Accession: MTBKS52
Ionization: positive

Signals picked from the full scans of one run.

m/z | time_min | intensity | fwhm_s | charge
578.554 | 15.33 | 4.4e1 | 9 | -
660.636 | 15.33 | 3.1e1 | 6 | -
372.101 | 15.33 | 2.5e1 | 2 | -
595.592 | 15.33 | 2.2e1 | 10 | -
125.971 | 15.33 | 1.6e1 | 4 | -
574.533 | 15.34 | 3.4e1 | 6 | -
338.339 | 15.34 | 3.0e1 | 5 | -
588.536 | 15.34 | 2.6e1 | 2 | -
584.499 | 15.34 | 1.7e1 | 4 | -
472.483 | 15.34 | 1.1e1 | 7 | -
286.906 | 15.35 | 2.9e1 | 9 | -
523.485 | 15.35 | 2.2e1 | 3 | -
311.259 | 15.35 | 2.2e1 | 2 | -
102.131 | 15.35 | 1.3e1 | 5 | -
295.890 | 15.35 | 1.3e1 | 4 | -
508.477 | 15.36 | 3.8e1 | 6 | -
602.564 | 15.36 | 3.4e1 | 12 | -
481.308 | 15.36 | 1.7e1 | 6 | -
448.246 | 15.36 | 1.5e1 | 3 | -
154.969 | 15.36 | 1.5e1 | 5 | -
663.651 | 15.36 | 1.5e1 | 12 | -
651.640 | 15.36 | 2.0e1 | 5 | -
183.966 | 15.36 | 1.9e1 | 4 | -
454.422 | 15.36 | 1.8e1 | 5 | -
124.961 | 15.36 | 1.5e1 | 6 | -
136.020 | 15.37 | 1.6e1 | 3 | -
500.506 | 15.37 | 1.3e1 | 6 | -
564.548 | 15.38 | 5.9e1 | 19 | -
539.182 | 15.38 | 3.1e1 | 7 | -
224.988 | 15.38 | 1.3e1 | 4 | -
693.631 | 15.38 | 1.1e1 | 3 | -
105.956 | 15.38 | 1.0e1 | 5 | -
510.497 | 15.39 | 5.3e1 | 27 | -
507.268 | 15.39 | 5.0e1 | 22 | -
588.549 | 15.39 | 3.8e1 | 3 | -
146.979 | 15.39 | 3.6e1 | 12 | -
616.572 | 15.39 | 3.4e1 | 6 | -
313.902 | 15.39 | 2.4e1 | 6 | -
521.475 | 15.39 | 2.3e1 | 6 | -
484.488 | 15.39 | 2.0e1 | 4 | -
715.183 | 15.39 | 2.0e1 | 16 | -
674.642 | 15.39 | 2.0e1 | 3 | -
486.490 | 15.39 | 1.1e1 | 4 | -
447.253 | 15.40 | 4.5e1 | 8 | -
636.636 | 15.40 | 4.2e1 | 7 | 1
113.968 | 15.40 | 2.6e1 | 5 | -
535.499 | 15.40 | 2.5e1 | 12 | -
549.519 | 15.40 | 2.5e1 | 5 | -
561.518 | 15.40 | 2.2e1 | 5 | -
101.965 | 15.40 | 1.8e1 | 9 | -
178.994 | 15.40 | 1.5e1 | 4 | -
422.356 | 15.40 | 1.2e1 | 4 | -
675.675 | 15.40 | 1.1e1 | 4 | -
562.522 | 15.41 | 5.2e1 | 8 | -
596.605 | 15.41 | 3.6e1 | 5 | -
508.490 | 15.41 | 3.5e1 | 3 | -
532.481 | 15.41 | 3.1e1 | 16 | -
498.504 | 15.41 | 3.0e1 | 13 | -
621.618 | 15.41 | 1.9e1 | 3 | -
485.293 | 15.41 | 1.3e1 | 6 | -
614.569 | 15.42 | 2.4e1 | 7 | -
547.507 | 15.42 | 2.0e1 | 12 | -
102.091 | 15.42 | 1.4e1 | 13 | -
622.622 | 15.42 | 4.8e1 | 17 | -
590.563 | 15.42 | 4.4e1 | 5 | 1
560.519 | 15.42 | 3.6e1 | 10 | -
565.542 | 15.42 | 2.4e1 | 3 | -
927.243 | 15.42 | 2.0e1 | 10 | -
401.286 | 15.42 | 1.9e1 | 4 | -
102.508 | 15.42 | 1.5e1 | 6 | -
571.488 | 15.42 | 1.5e1 | 5 | -
188.979 | 15.42 | 1.3e1 | 3 | -
576.541 | 15.43 | 4.9e1 | 6 | -
496.484 | 15.43 | 4.1e1 | 3 | -
591.582 | 15.43 | 3.8e1 | 5 | -
588.538 | 15.43 | 3.1e1 | 3 | -
662.656 | 15.43 | 2.6e1 | 4 | -
658.617 | 15.43 | 2.6e1 | 4 | -
644.599 | 15.43 | 2.5e1 | 5 | -
103.957 | 15.43 | 2.1e1 | 11 | -
715.183 | 15.43 | 2.0e1 | 16 | -
479.441 | 15.43 | 1.8e1 | 3 | -
457.341 | 15.43 | 1.5e1 | 6 | -
468.391 | 15.43 | 1.3e1 | 4 | -
508.284 | 15.43 | 1.2e1 | 4 | -
494.460 | 15.44 | 3.2e1 | 6 | -
539.530 | 15.44 | 3.1e1 | 10 | -
492.447 | 15.44 | 1.9e1 | 9 | -
620.616 | 15.45 | 4.9e1 | 5 | -
577.543 | 15.45 | 3.3e1 | 12 | -
616.577 | 15.45 | 3.2e1 | 4 | -
453.788 | 15.45 | 3.1e1 | 3 | -
466.443 | 15.45 | 1.3e1 | 7 | -
582.587 | 15.46 | 4.9e1 | 16 | -
650.656 | 15.46 | 3.1e1 | 4 | -
662.645 | 15.46 | 2.9e1 | 4 | -
593.569 | 15.46 | 2.7e1 | 3 | -
676.685 | 15.46 | 1.9e1 | 6 | -
517.447 | 15.46 | 1.2e1 | 4 | -
728.693 | 15.46 | 1.0e1 | 5 | -
583.482 | 15.46 | 9.9e0 | 3 | -
245.877 | 15.47 | 5.0e1 | 8 | -
508.486 | 15.47 | 4.6e1 | 19 | -
284.913 | 15.47 | 4.6e1 | 4 | -
624.635 | 15.47 | 3.6e1 | 5 | -
525.511 | 15.47 | 2.7e1 | 4 | -
621.606 | 15.47 | 2.4e1 | 5 | -
527.538 | 15.47 | 2.0e1 | 6 | -
163.991 | 15.47 | 1.2e1 | 6 | -
524.519 | 15.47 | 5.2e1 | 5 | -
540.548 | 15.47 | 5.1e1 | 8 | -
592.580 | 15.47 | 5.0e1 | 3 | -
636.625 | 15.47 | 4.4e1 | 6 | -
338.341 | 15.47 | 3.3e1 | 3 | -
494.472 | 15.47 | 2.8e1 | 10 | -
241.880 | 15.47 | 2.5e1 | 8 | -
653.642 | 15.47 | 1.9e1 | 4 | -
228.192 | 15.47 | 1.6e1 | 4 | -
665.681 | 15.47 | 1.5e1 | 5 | -
608.603 | 15.48 | 5.2e1 | 6 | -
142.989 | 15.48 | 3.8e1 | 4 | -
586.527 | 15.48 | 2.3e1 | 3 | -
448.255 | 15.48 | 1.3e1 | 4 | -
109.518 | 15.48 | 1.2e1 | 13 | -
534.497 | 15.49 | 5.0e1 | 11 | -
574.538 | 15.49 | 4.0e1 | 12 | -
602.569 | 15.49 | 3.8e1 | 6 | -
610.629 | 15.49 | 3.5e1 | 5 | -
523.489 | 15.49 | 2.4e1 | 3 | -
680.705 | 15.49 | 1.7e1 | 3 | -
185.987 | 15.49 | 1.5e1 | 5 | -
562.541 | 15.50 | 4.9e1 | 6 | -
611.613 | 15.50 | 2.0e1 | 3 | -
603.552 | 15.50 | 1.8e1 | 6 | -
183.958 | 15.50 | 1.4e1 | 3 | -
442.436 | 15.50 | 1.1e1 | 5 | -
606.591 | 15.51 | 5.1e1 | 19 | -
632.600 | 15.51 | 4.0e1 | 9 | 1
553.540 | 15.51 | 3.1e1 | 5 | -
598.615 | 15.51 | 2.3e1 | 3 | -
495.462 | 15.51 | 1.7e1 | 6 | -
156.992 | 15.51 | 1.7e1 | 6 | -
284.909 | 15.52 | 5.2e1 | 14 | -
560.508 | 15.52 | 4.1e1 | 8 | -
630.595 | 15.52 | 3.4e1 | 11 | -
567.560 | 15.52 | 3.0e1 | 4 | -
555.565 | 15.52 | 2.4e1 | 7 | -
583.593 | 15.52 | 2.2e1 | 3 | -
544.492 | 15.52 | 2.1e1 | 10 | -
928.254 | 15.52 | 1.7e1 | 6 | -
590.559 | 15.53 | 4.7e1 | 7 | -
508.490 | 15.53 | 3.8e1 | 4 | -
610.610 | 15.53 | 3.6e1 | 5 | -
507.261 | 15.53 | 3.3e1 | 5 | -
595.593 | 15.53 | 3.3e1 | 7 | -
658.623 | 15.53 | 2.9e1 | 2 | -
511.506 | 15.53 | 2.4e1 | 4 | -
492.440 | 15.53 | 1.9e1 | 4 | -
604.577 | 15.53 | 5.4e1 | 15 | -
284.914 | 15.53 | 4.7e1 | 5 | -
652.646 | 15.53 | 3.4e1 | 5 | -
591.552 | 15.53 | 3.2e1 | 3 | -
537.515 | 15.53 | 3.0e1 | 14 | -
688.664 | 15.53 | 2.7e1 | 10 | -
532.487 | 15.53 | 2.7e1 | 7 | -
541.211 | 15.53 | 1.8e1 | 4 | -
548.510 | 15.54 | 5.2e1 | 10 | -
286.902 | 15.54 | 2.2e1 | 3 | -
570.490 | 15.54 | 2.2e1 | 6 | -
637.639 | 15.54 | 2.1e1 | 3 | -
645.619 | 15.54 | 1.5e1 | 4 | -
505.442 | 15.54 | 1.1e1 | 4 | -
124.968 | 15.54 | 1.1e1 | 7 | -
494.463 | 15.55 | 4.1e1 | 11 | -
546.498 | 15.55 | 3.5e1 | 6 | -
521.484 | 15.55 | 2.0e1 | 6 | -
715.198 | 15.55 | 2.0e1 | 10 | -
458.474 | 15.55 | 1.1e1 | 5 | -
602.556 | 15.56 | 4.6e1 | 5 | -
506.468 | 15.56 | 2.8e1 | 9 | -
244.886 | 15.56 | 2.6e1 | 14 | -
103.958 | 15.56 | 2.2e1 | 7 | -
634.620 | 15.57 | 5.3e1 | 15 | -
662.646 | 15.57 | 4.2e1 | 7 | -
498.500 | 15.57 | 3.4e1 | 7 | -
666.689 | 15.57 | 1.9e1 | 5 | -
443.323 | 15.57 | 1.4e1 | 4 | -
629.587 | 15.57 | 1.3e1 | 3 | -
680.731 | 15.57 | 9.8e0 | 5 | -
524.514 | 15.58 | 5.9e1 | 7 | -
638.650 | 15.58 | 4.3e1 | 9 | -
496.479 | 15.58 | 4.3e1 | 5 | -
591.568 | 15.58 | 2.8e1 | 7 | -
540.542 | 15.58 | 5.5e1 | 5 | -
551.542 | 15.58 | 3.3e1 | 9 | -
549.513 | 15.58 | 2.9e1 | 8 | -
611.609 | 15.58 | 2.0e1 | 4 | -
682.631 | 15.58 | 1.9e1 | 5 | -
533.485 | 15.58 | 1.4e1 | 7 | -
429.299 | 15.58 | 1.1e1 | 5 | -
562.528 | 15.59 | 5.8e1 | 7 | -
526.525 | 15.59 | 5.6e1 | 7 | -
554.560 | 15.59 | 5.2e1 | 8 | -
600.531 | 15.59 | 3.2e1 | 5 | -
523.493 | 15.59 | 2.9e1 | 9 | -
549.524 | 15.59 | 2.7e1 | 9 | -
470.468 | 15.59 | 1.4e1 | 5 | -
513.526 | 15.59 | 1.2e1 | 3 | -
572.514 | 15.60 | 3.0e1 | 7 | -
117.960 | 15.60 | 1.9e1 | 10 | -
615.569 | 15.60 | 1.3e1 | 7 | -
559.491 | 15.60 | 1.2e1 | 5 | -
620.608 | 15.61 | 5.8e1 | 19 | -
567.571 | 15.61 | 3.1e1 | 6 | -
535.502 | 15.61 | 2.8e1 | 5 | -
146.979 | 15.61 | 2.8e1 | 5 | -
103.955 | 15.61 | 2.0e1 | 7 | -
137.963 | 15.61 | 1.3e1 | 4 | -
580.575 | 15.62 | 5.9e1 | 23 | -
223.991 | 15.62 | 5.3e1 | 6 | -
608.603 | 15.62 | 5.3e1 | 6 | -
648.643 | 15.62 | 4.1e1 | 4 | -
560.518 | 15.62 | 3.9e1 | 3 | -
675.664 | 15.62 | 1.9e1 | 3 | -
182.186 | 15.62 | 1.9e1 | 3 | -
413.265 | 15.62 | 1.9e1 | 4 | -
582.586 | 15.63 | 4.6e1 | 6 | -
505.247 | 15.63 | 3.4e1 | 4 | -
525.509 | 15.63 | 3.3e1 | 7 | -
679.696 | 15.63 | 1.7e1 | 3 | -
548.509 | 15.64 | 5.5e1 | 5 | -
524.508 | 15.64 | 4.8e1 | 4 | -
534.485 | 15.64 | 4.0e1 | 3 | -
690.674 | 15.64 | 2.0e1 | 4 | -
495.462 | 15.64 | 2.0e1 | 4 | -
598.513 | 15.64 | 1.9e1 | 3 | -
102.505 | 15.64 | 1.2e1 | 5 | -
540.548 | 15.64 | 5.0e1 | 3 | -
648.630 | 15.64 | 4.2e1 | 4 | -
593.582 | 15.64 | 3.4e1 | 11 | -
563.529 | 15.64 | 3.3e1 | 8 | -
589.553 | 15.64 | 2.6e1 | 15 | -
140.958 | 15.64 | 2.0e1 | 8 | -
102.128 | 15.64 | 1.6e1 | 17 | -
636.640 | 15.65 | 4.8e1 | 12 | -
596.613 | 15.65 | 4.8e1 | 5 | -
616.569 | 15.65 | 3.9e1 | 5 | -
241.879 | 15.65 | 2.5e1 | 5 | -
680.688 | 15.65 | 2.3e1 | 6 | -
700.658 | 15.65 | 2.0e1 | 3 | -
429.404 | 15.65 | 2.0e1 | 5 | -
632.595 | 15.66 | 5.3e1 | 4 | -
650.652 | 15.66 | 4.4e1 | 6 | -
245.877 | 15.66 | 3.6e1 | 7 | -
146.982 | 15.66 | 2.9e1 | 3 | -
556.571 | 15.66 | 2.3e1 | 12 | -
649.642 | 15.66 | 1.8e1 | 4 | -
147.944 | 15.66 | 1.5e1 | 5 | -
313.908 | 15.66 | 1.2e1 | 6 | -
579.565 | 15.67 | 3.5e1 | 12 | -
453.788 | 15.67 | 3.4e1 | 13 | -
484.403 | 15.67 | 3.1e1 | 5 | -
497.481 | 15.67 | 2.6e1 | 6 | -
625.648 | 15.67 | 2.6e1 | 7 | -
465.267 | 15.67 | 2.2e1 | 6 | -
113.967 | 15.67 | 2.0e1 | 7 | -
443.329 | 15.67 | 2.0e1 | 4 | -
136.022 | 15.67 | 1.9e1 | 8 | -
401.289 | 15.67 | 1.6e1 | 3 | -
154.969 | 15.67 | 1.0e1 | 5 | -
664.675 | 15.68 | 3.4e1 | 3 | -
494.808 | 15.68 | 2.2e1 | 7 | -
241.884 | 15.68 | 1.9e1 | 6 | -
679.689 | 15.68 | 1.6e1 | 3 | -
490.440 | 15.68 | 1.6e1 | 3 | -
124.088 | 15.68 | 1.2e1 | 7 | -
165.990 | 15.69 | 3.8e1 | 6 | -
551.529 | 15.69 | 3.6e1 | 4 | -
577.542 | 15.69 | 3.2e1 | 13 | -
532.482 | 15.69 | 3.1e1 | 9 | -
555.560 | 15.69 | 3.0e1 | 4 | -
629.574 | 15.69 | 2.2e1 | 7 | -
113.515 | 15.69 | 1.4e1 | 4 | -
468.442 | 15.69 | 1.3e1 | 3 | -
562.535 | 15.69 | 5.5e1 | 9 | -
638.641 | 15.69 | 5.0e1 | 3 | -
619.583 | 15.69 | 2.5e1 | 9 | -
684.646 | 15.69 | 1.8e1 | 4 | -
533.475 | 15.69 | 1.6e1 | 4 | -
655.595 | 15.69 | 1.4e1 | 3 | -
223.987 | 15.70 | 5.6e1 | 4 | -
537.510 | 15.70 | 3.2e1 | 16 | -
678.679 | 15.70 | 2.5e1 | 6 | -
688.667 | 15.70 | 2.3e1 | 7 | -
927.225 | 15.70 | 1.5e1 | 4 | -
632.603 | 15.71 | 5.2e1 | 4 | -
498.509 | 15.71 | 3.0e1 | 3 | -
453.783 | 15.71 | 2.6e1 | 7 | -
674.661 | 15.72 | 2.8e1 | 4 | -
666.688 | 15.72 | 2.5e1 | 3 | -
677.660 | 15.72 | 2.2e1 | 6 | -
514.539 | 15.72 | 1.9e1 | 5 | -
456.455 | 15.72 | 1.2e1 | 8 | -
560.521 | 15.73 | 3.9e1 | 6 | -
579.554 | 15.73 | 3.7e1 | 5 | -
660.645 | 15.73 | 3.4e1 | 3 | -
558.491 | 15.73 | 2.7e1 | 5 | -
142.986 | 15.73 | 2.7e1 | 5 | -
427.347 | 15.73 | 1.1e1 | 3 | -
602.563 | 15.74 | 5.3e1 | 5 | -
690.676 | 15.74 | 3.3e1 | 8 | -
518.469 | 15.74 | 2.8e1 | 4 | -
521.480 | 15.74 | 2.2e1 | 3 | -
650.643 | 15.75 | 4.3e1 | 10 | -
563.519 | 15.75 | 3.1e1 | 6 | -
408.355 | 15.75 | 1.3e1 | 4 | -
662.656 | 15.75 | 3.9e1 | 8 | -
546.501 | 15.75 | 3.8e1 | 18 | -
496.487 | 15.75 | 2.8e1 | 3 | -
623.619 | 15.75 | 2.5e1 | 4 | -
535.485 | 15.75 | 2.5e1 | 6 | -
645.608 | 15.75 | 2.3e1 | 5 | -
612.647 | 15.75 | 1.9e1 | 5 | -
493.460 | 15.75 | 1.7e1 | 5 | -
223.988 | 15.76 | 5.6e1 | 27 | -
540.539 | 15.76 | 5.4e1 | 9 | -
630.583 | 15.76 | 3.3e1 | 5 | -
581.581 | 15.76 | 3.3e1 | 5 | -
573.512 | 15.76 | 2.5e1 | 8 | -
617.582 | 15.76 | 2.3e1 | 7 | -
544.484 | 15.76 | 1.8e1 | 3 | -
217.105 | 15.76 | 1.5e1 | 8 | -
522.503 | 15.77 | 5.4e1 | 11 | -
630.597 | 15.77 | 3.9e1 | 11 | -
567.547 | 15.77 | 3.7e1 | 4 | -
660.627 | 15.77 | 3.5e1 | 6 | -
507.272 | 15.77 | 3.2e1 | 5 | -
539.541 | 15.77 | 3.0e1 | 3 | -
628.575 | 15.77 | 2.9e1 | 6 | -
665.669 | 15.77 | 2.3e1 | 4 | -
716.209 | 15.77 | 1.8e1 | 5 | -
646.622 | 15.78 | 4.7e1 | 19 | -
512.510 | 15.78 | 4.5e1 | 12 | -
560.511 | 15.78 | 4.4e1 | 28 | -
494.466 | 15.78 | 3.1e1 | 10 | -
521.471 | 15.78 | 2.3e1 | 8 | -
937.571 | 15.78 | 2.0e1 | 5 | -
136.023 | 15.78 | 1.9e1 | 11 | -
101.965 | 15.78 | 1.6e1 | 5 | -
146.979 | 15.79 | 3.3e1 | 8 | -
284.915 | 15.79 | 3.3e1 | 10 | -
484.472 | 15.79 | 2.7e1 | 6 | -
182.188 | 15.79 | 2.6e1 | 10 | -
165.991 | 15.79 | 2.6e1 | 9 | -
470.459 | 15.79 | 1.9e1 | 4 | -
443.330 | 15.79 | 1.3e1 | 5 | -
284.907 | 15.80 | 3.4e1 | 5 | -
927.242 | 15.80 | 3.1e1 | 6 | -
117.959 | 15.80 | 1.4e1 | 2 | -
481.448 | 15.80 | 1.2e1 | 3 | -
618.593 | 15.80 | 5.6e1 | 6 | -
526.526 | 15.80 | 4.9e1 | 4 | -
579.571 | 15.80 | 3.9e1 | 4 | -
649.641 | 15.80 | 3.0e1 | 6 | -
615.576 | 15.80 | 2.0e1 | 4 | -
634.615 | 15.81 | 5.8e1 | 4 | -
245.882 | 15.81 | 3.5e1 | 6 | -
541.549 | 15.81 | 2.7e1 | 3 | -
357.261 | 15.81 | 2.4e1 | 9 | -
937.584 | 15.81 | 2.2e1 | 4 | -
589.545 | 15.82 | 3.1e1 | 10 | -
241.889 | 15.82 | 2.8e1 | 5 | -
482.471 | 15.82 | 2.8e1 | 7 | -
484.380 | 15.82 | 2.4e1 | 3 | -
716.696 | 15.82 | 2.2e1 | 3 | -
494.811 | 15.82 | 1.7e1 | 6 | -
380.333 | 15.82 | 1.4e1 | 5 | -
638.637 | 15.83 | 4.7e1 | 4 | -
496.475 | 15.83 | 3.9e1 | 5 | -
569.580 | 15.83 | 3.0e1 | 9 | -
478.437 | 15.83 | 1.3e1 | 3 | -
510.498 | 15.84 | 5.4e1 | 15 | 1
524.510 | 15.84 | 5.4e1 | 11 | -
586.540 | 15.84 | 3.0e1 | 5 | -
666.667 | 15.84 | 2.6e1 | 5 | -
647.622 | 15.84 | 2.2e1 | 4 | -
716.708 | 15.84 | 1.3e1 | 3 | -
613.556 | 15.84 | 1.2e1 | 5 | -
591.563 | 15.85 | 3.6e1 | 7 | -
597.621 | 15.85 | 2.8e1 | 6 | -
677.675 | 15.85 | 1.8e1 | 4 | -
499.508 | 15.85 | 1.7e1 | 3 | -
102.127 | 15.85 | 1.6e1 | 7 | -
599.512 | 15.85 | 1.6e1 | 4 | -
534.498 | 15.85 | 4.5e1 | 14 | -
624.646 | 15.85 | 3.3e1 | 3 | -
563.520 | 15.85 | 3.1e1 | 5 | -
570.586 | 15.85 | 2.8e1 | 8 | -
702.683 | 15.85 | 2.1e1 | 3 | -
927.263 | 15.85 | 1.8e1 | 6 | -
